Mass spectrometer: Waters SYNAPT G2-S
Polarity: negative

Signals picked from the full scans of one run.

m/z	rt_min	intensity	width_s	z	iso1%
335.889	4.31	1.7e2	11	-	-
176.960	4.33	2.1e2	26	-	-
446.159	4.33	1.7e2	18	-	-
317.879	4.44	2.6e2	30	-	-
157.012	4.48	1.4e2	7	-	-
240.911	4.50	2.5e2	15	-	-
413.220	4.50	1.7e2	9	-	-
420.840	4.50	1.5e2	11	-	-
440.884	4.51	2.4e2	29	-	-
324.860	4.51	1.6e2	17	-	-
246.886	4.55	2.1e2	15	-	-
284.267	4.55	1.6e2	6	-	-
290.886	4.55	1.6e2	6	-	-
185.884	4.55	1.3e2	14	-	-
316.947	4.56	2.4e2	14	-	-
178.051	4.56	1.2e2	15	-	-
365.883	4.58	2.9e2	11	-	-
325.183	4.58	2.6e2	60	-	-
211.908	4.58	2.3e2	39	-	-
271.875	4.58	1.5e2	10	-	-
324.881	4.58	1.1e2	11	-	-
158.979	4.61	2.1e2	13	-	-
359.869	4.61	2.1e2	12	-	-
218.981	4.61	1.6e2	12	-	-
129.976	4.63	2.7e2	14	-	-
157.012	4.63	2.1e2	11	-	-
1186.482	4.63	1.0e2	9	-	-
631.177	4.64	2.3e2	23	-	-
167.917	4.66	2.6e2	6	-	-
397.857	4.66	2.0e2	12	-	-
261.847	4.66	1.6e2	12	-	-
237.908	4.70	1.4e2	17	-	-
339.199	4.70	1.3e2	9	-	-
172.992	4.70	1.1e2	11	-	-
200.880	4.73	2.1e2	39	-	-
184.951	4.73	1.5e2	6	-	-
160.893	4.75	1.5e2	13	-	-
459.825	4.76	1.5e2	7	-	-
150.915	4.79	2.2e2	26	-	-
156.895	4.79	1.0e2	7	-	-
